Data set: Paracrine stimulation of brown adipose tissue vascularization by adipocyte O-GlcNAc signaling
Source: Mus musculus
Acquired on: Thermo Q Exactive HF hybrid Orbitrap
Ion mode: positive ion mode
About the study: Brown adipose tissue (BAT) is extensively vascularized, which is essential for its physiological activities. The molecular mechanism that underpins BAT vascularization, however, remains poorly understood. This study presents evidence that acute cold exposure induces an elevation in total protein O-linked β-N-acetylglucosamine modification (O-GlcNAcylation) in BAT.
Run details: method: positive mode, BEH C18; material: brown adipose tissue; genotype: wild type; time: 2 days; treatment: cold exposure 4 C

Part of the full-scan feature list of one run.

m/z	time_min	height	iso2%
143.9591	7.20	2.1e6	-
161.0122	7.20	1.6e6	-
179.1068	7.20	1.4e6	-
253.1070	7.20	1.1e6	-
141.9587	7.21	4.2e6	-
275.0889	7.21	5.8e5	-
235.0965	7.21	5.3e5	-
103.0754	7.22	2.3e6	-
199.1307	7.22	1.7e6	-
89.0598	7.22	6.9e5	-
141.0887	7.22	4.9e5	-
279.0931	7.24	1.0e6	-
125.9863	7.24	7.0e5	-
174.1278	7.24	4.8e5	-
203.1068	7.24	4.1e5	-
143.9591	7.26	2.1e6	-
210.1489	7.26	2.0e6	-
232.1307	7.26	7.7e5	-
274.1833	7.27	2.0e6	-
193.1224	7.27	6.4e5	-
229.1410	7.28	2.7e6	-
225.1486	7.28	1.4e6	-
247.1304	7.28	4.0e5	-
73.0649	7.30	3.6e6	-
393.2858	7.30	8.8e5	-
376.2592	7.30	8.0e5	-
398.2412	7.30	5.4e5	-
135.0804	7.33	2.6e6	-
225.1962	7.33	1.6e6	-
240.1958	7.35	6.8e5	-
220.5550	7.35	3.7e5	-
121.0649	7.36	5.0e6	-
222.0726	7.36	4.5e6	-
795.3348	7.36	4.3e6	12
116.9860	7.36	4.3e6	-
73.0649	7.36	3.9e6	-
425.1360	7.36	3.2e6	6
406.1535	7.36	2.4e6	-
231.0778	7.36	2.3e6	-
91.0391	7.36	2.0e6	-
213.0674	7.36	1.7e6	-
369.1696	7.36	1.5e6	-
487.1052	7.36	1.3e6	67
472.1181	7.36	1.3e6	-
489.2276	7.36	1.3e6	-
281.1018	7.36	1.2e6	-
415.1397	7.36	1.0e6	-
414.1395	7.36	9.6e5	-
251.0934	7.36	8.5e5	-
471.1329	7.36	8.1e5	-
96.7935	7.36	7.7e5	-
91.0543	7.36	6.7e5	-
222.0537	7.36	6.5e5	-
93.0700	7.36	6.5e5	-
238.0856	7.36	5.7e5	-
147.0653	7.36	5.7e5	-
811.3091	7.36	5.6e5	-
455.1552	7.36	5.6e5	-
96.7945	7.36	5.6e5	-
285.1332	7.36	5.3e5	-
462.2488	7.36	5.2e5	-
599.7425	7.36	4.8e5	-
398.1648	7.36	4.7e5	-
231.0590	7.36	4.6e5	-
221.0535	7.36	4.6e5	-
486.1084	7.36	4.5e5	-
229.0804	7.36	4.5e5	-
476.2646	7.36	4.5e5	-
165.0759	7.36	4.3e5	-
491.1013	7.36	4.2e5	-
413.6412	7.36	3.9e5	-
393.1882	7.36	3.9e5	-
101.0501	7.36	3.8e5	-
486.0975	7.36	3.5e5	-
430.2223	7.36	3.3e5	-
119.0492	7.36	3.2e5	-
229.1411	7.37	3.5e6	-
172.1698	7.37	3.5e5	-
158.1541	7.38	3.9e6	-
242.2115	7.38	3.1e6	-
143.9591	7.38	2.5e6	-
264.1934	7.38	6.0e5	-
125.9864	7.39	8.8e5	-
180.1361	7.39	3.4e5	-
141.9587	7.40	4.7e6	-
132.9584	7.40	2.1e6	-
253.1409	7.40	4.1e5	-
183.0806	7.43	6.3e5	-
263.0562	7.45	1.2e6	-
206.1540	7.45	3.6e5	-
118.0864	7.46	2.3e6	-
223.0638	7.48	3.4e6	11
224.0634	7.48	5.6e5	-
140.0684	7.48	4.1e5	-
329.0048	7.48	3.6e5	-
327.0078	7.48	3.6e5	-
115.0367	7.49	4.4e5	-
134.9966	7.50	9.2e5	-
102.9704	7.50	4.3e5	-
175.9855	7.53	1.3e6	-
